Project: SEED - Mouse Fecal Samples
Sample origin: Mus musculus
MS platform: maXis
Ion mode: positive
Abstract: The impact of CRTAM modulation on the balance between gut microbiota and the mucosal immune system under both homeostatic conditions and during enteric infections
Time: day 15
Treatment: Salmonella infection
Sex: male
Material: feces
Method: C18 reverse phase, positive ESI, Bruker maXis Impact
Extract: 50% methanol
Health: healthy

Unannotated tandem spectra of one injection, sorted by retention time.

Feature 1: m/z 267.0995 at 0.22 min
182.962 999
200.972 847
218.983 734
138.971 642
154.967 595
108.961 488
126.973 450
183.962 413
190.987 405
202.970 398
184.961 355
172.977 347
122.071 271
110.960 257
162.993 254
156.964 230
220.979 228
219.983 227
98.975 218
140.971 214
128.969 194
155.967 184
144.047 161
144.982 160
201.975 160
139.973 141
136.931 136
146.981 127
174.976 119
173.979 116
164.992 111
191.988 110
116.987 100
84.959 99
185.961 97
192.986 92

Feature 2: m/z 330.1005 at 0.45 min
223.042 999
162.013 145
167.069 143
208.017 137
224.044 131
179.016 122
190.007 93
191.069 76
163.021 72
84.079 70
191.016 69
147.042 46
151.018 46
207.086 44
156.078 43
110.069 37
176.047 36
313.184 34
173.060 33
181.079 32
192.064 31
111.046 29
136.076 27
225.029 26
153.051 25
216.079 25
314.163 25
129.101 24
177.054 24
239.065 24
149.059 24
203.035 23
207.010 23
211.075 23
130.086 22
98.095 22

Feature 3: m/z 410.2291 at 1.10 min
222.112 999
410.227 325
223.113 124
123.043 78
165.055 62
323.224 51
84.044 42
236.127 41
130.064 39

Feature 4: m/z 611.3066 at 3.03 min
611.307 999
158.080 400
229.156 117
437.204 111
454.231 45
129.138 45
593.298 39
140.070 37
594.292 35
366.131 31
159.083 29
511.298 23
609.288 20
211.146 20
129.101 19
303.237 18
365.151 18
595.285 18
431.190 16
411.040 16
438.213 16
558.011 16
136.076 15
407.190 14
255.063 14
338.132 14
396.181 14
206.079 14
285.078 13
399.035 13
319.157 13
294.218 13
455.235 12

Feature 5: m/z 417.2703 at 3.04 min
236.127 999
253.153 966
123.044 270
237.131 248
254.157 150
165.054 120
86.094 47
181.049 44
124.050 36
166.053 33
187.147 32
229.154 31
230.156 31
113.069 27
159.090 27
177.056 27
301.074 27

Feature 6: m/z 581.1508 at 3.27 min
181.049 999
167.070 823
151.038 153
209.078 85
168.074 83
177.054 78
182.052 71
203.143 45
137.061 45
263.139 42
110.076 41
355.119 39
116.072 39
114.056 37
213.126 37
198.087 36
150.061 35
263.118 35
86.095 35
285.131 35
290.182 35
579.222 35
183.056 34

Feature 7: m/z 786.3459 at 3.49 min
136.075 999
273.123 838
306.144 834
205.097 635
188.069 613
301.118 361
402.165 256
582.251 254
290.148 216
481.208 213
374.169 209
588.247 194
265.118 194
318.143 190
146.059 172
274.129 170
191.080 159
307.148 155
436.182 152
237.123 140
159.090 135
314.153 133
453.212 132
342.145 130
281.127 124
482.209 123
384.154 120
356.160 114
247.106 101
245.094 101
288.138 94
215.081 90
206.100 89
451.196 88
245.127 86
562.259 85

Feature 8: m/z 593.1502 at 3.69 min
181.049 999
179.069 333
137.060 245
353.246 226
182.052 138
478.262 119
151.039 114
496.270 99
335.235 88
307.243 84
167.075 80
497.280 68
245.155 60
371.257 52
336.239 51
86.094 49
138.061 48
460.248 48
227.141 38
120.081 36
591.299 35
126.022 34
479.265 32
203.068 30
354.250 30
129.102 29
317.225 28
201.123 28
258.124 28

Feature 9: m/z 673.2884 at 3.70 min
673.288 999
344.172 918
343.164 341
641.259 297
548.209 208
345.174 177
469.257 153
642.260 98
501.189 77
361.117 73
470.263 69
502.192 59
549.207 56
319.106 53
329.151 42
393.147 40
181.047 30
468.249 29
346.187 28
325.152 28
167.071 25
511.289 25
361.169 25
381.113 24
204.060 22
383.116 21
534.225 20
532.215 20
330.143 19

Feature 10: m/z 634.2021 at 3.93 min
536.236 999
537.237 345
538.238 105
554.242 47
518.224 41
542.253 38
520.269 31
539.237 29
540.232 22

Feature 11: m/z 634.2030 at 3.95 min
536.235 999
537.238 333
538.235 100
554.248 56
518.224 52
520.267 39
500.214 27
502.261 23
484.253 21

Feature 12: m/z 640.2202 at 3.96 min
542.253 999
543.253 297
544.257 103
506.236 94
560.261 77
524.240 71
602.031 50
539.238 42
540.226 41
561.267 39
120.080 37
522.238 37
537.246 33
558.252 32
507.233 29
538.223 28
509.243 26
137.054 23
209.076 23
150.066 22
504.247 22
277.123 21

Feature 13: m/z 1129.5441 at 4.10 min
1129.543 999
523.129 80
439.357 32
593.333 23
573.257 22
1127.530 20
440.363 18
524.132 16
163.061 15
145.049 15
421.346 12
525.144 9
615.309 9
827.420 9
594.329 8
321.086 8
573.755 7
616.307 7
1013.455 7
571.391 7
876.956 7
127.040 7
205.163 6
1007.513 6
824.840 6

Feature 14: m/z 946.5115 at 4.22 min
439.357 999
421.346 791
440.360 305
141.017 254
422.350 248
163.060 227
457.367 183
423.359 105
159.028 103
403.336 98
381.315 97
571.399 86
597.379 85
177.039 71
219.174 70
409.347 66
145.049 66
201.163 63
203.179 61
615.390 58
441.365 58
458.370 54
149.132 53
553.388 53
245.189 51
205.158 51
189.163 49
215.179 48
177.164 46
233.190 44
207.174 39
598.382 35
589.409 34
133.049 34
572.402 33
127.038 31

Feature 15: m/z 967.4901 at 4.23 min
967.490 999
361.074 45
439.357 31
795.437 31
795.938 25
421.346 25
629.402 25
133.049 12
796.440 12
965.469 11
422.351 9
440.361 9
851.408 9
626.392 9
869.424 8
457.370 7
362.080 6
233.189 6
343.066 6
626.898 6
870.429 5
159.027 5
630.404 5
492.229 5
423.360 5
964.978 5

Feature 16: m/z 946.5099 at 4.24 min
439.357 999
421.347 837
440.360 305
141.017 273
422.350 263
457.367 180
163.060 169
159.028 123
381.315 106
423.359 101
597.378 95
403.336 93
219.174 85
571.399 83
145.049 74
201.163 74
177.039 71
409.347 67
203.179 66
441.365 61
215.179 58
189.163 57
149.132 54
615.388 54
205.158 54
458.370 52
233.190 52
245.189 50
553.389 48
207.174 44
177.163 42
175.147 37
535.380 36
133.049 35
115.038 34
363.306 34

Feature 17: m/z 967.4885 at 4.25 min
967.490 999
629.404 53
361.074 50
439.357 22
937.488 17
630.409 15
299.076 11
141.016 10
349.141 10
631.403 10
421.344 10
965.457 10
422.350 10
945.458 9
133.048 9
362.076 9
423.358 9
795.439 9
938.481 9
965.497 9
869.422 7
626.895 7
627.398 7
412.278 7
457.360 7
323.097 7
851.419 7
441.372 6
203.179 6
939.492 6
571.399 6
795.934 6

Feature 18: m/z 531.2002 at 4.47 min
142.938 999
531.200 442
411.249 267
355.260 119
356.264 71
161.129 60
529.320 60
193.120 57
180.103 54
257.193 51
349.164 49
297.224 47
426.100 47
412.256 47
144.933 46
209.084 45

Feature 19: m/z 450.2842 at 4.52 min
447.271 999
151.074 485
448.273 394
450.283 127
156.076 44
408.312 43
123.084 36
261.029 26
136.059 26
253.139 26
137.055 22
335.030 22
163.150 21

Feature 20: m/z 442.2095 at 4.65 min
137.059 999
308.066 455
351.087 179
250.141 109
138.060 92
309.072 87
175.036 80
247.118 71
422.163 60
325.107 54
267.170 53
163.036 48
179.071 48
439.184 45
319.054 45
201.051 44
352.087 43
191.036 41
122.037 37
145.028 37
131.081 36
196.071 35
264.142 35
146.034 34
353.248 34
151.073 34
161.132 34
93.069 31
147.043 30
149.059 30
163.075 29
177.052 28
335.020 28

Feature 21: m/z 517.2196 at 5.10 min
142.937 999
515.334 162
517.220 128
419.250 66
144.934 56
161.132 41
171.117 34
453.303 34
365.167 30
437.273 30

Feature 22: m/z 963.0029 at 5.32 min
507.133 999
961.479 263
508.134 176
423.357 94
331.107 87
203.177 85
129.054 83
415.115 73
441.366 67
889.953 67
445.130 64
163.063 58
321.088 54

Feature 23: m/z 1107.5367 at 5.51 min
1107.537 999
523.127 128
145.049 46
423.362 21
127.039 19
490.236 18
524.129 16
490.736 15
980.456 14
979.451 14
461.126 12
347.093 11
539.089 9
961.446 7
405.352 6
497.085 6
740.795 6
163.059 6
491.235 6
424.367 5
557.102 5
540.094 5
960.989 5

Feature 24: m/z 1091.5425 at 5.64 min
1091.545 999
507.132 184
423.362 88
424.366 48
425.364 37
145.047 24
508.140 24

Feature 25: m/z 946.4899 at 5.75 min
946.487 999
361.074 339
343.064 47
362.078 46
835.412 30
423.358 26
299.070 20
145.048 18
269.063 16
836.426 15
818.414 13
817.405 13
379.084 13
127.037 12
363.082 12

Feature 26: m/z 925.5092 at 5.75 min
423.362 999
145.049 326
424.366 322
405.351 231
141.018 149
127.038 132
217.195 109
203.179 90
406.355 89
201.163 75
163.060 68
567.403 66
365.320 65
177.163 61
599.394 61
189.163 57
425.368 52
159.028 50
205.158 39
581.382 38
229.195 37
191.178 37
215.180 36
600.395 31
257.226 30
205.194 29
207.173 28
568.407 27
149.131 27
441.373 26
227.179 26
175.147 26
161.132 26
269.226 25
187.148 25
163.147 24

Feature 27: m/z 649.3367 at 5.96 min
649.340 999
279.233 103
647.397 34
423.354 28
280.232 28

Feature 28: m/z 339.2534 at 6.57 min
337.204 999
319.195 600
320.197 105
335.184 48
293.251 47
110.974 34
199.062 32
209.078 31
137.095 30

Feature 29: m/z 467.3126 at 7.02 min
467.312 999
345.236 145
317.242 123
318.240 70
95.084 50
321.204 37
149.094 36
339.228 34

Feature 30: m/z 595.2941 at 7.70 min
595.292 999
535.275 220
536.272 130
580.263 64
128.953 63
435.258 48
237.109 45
262.921 41
462.239 39
537.277 36
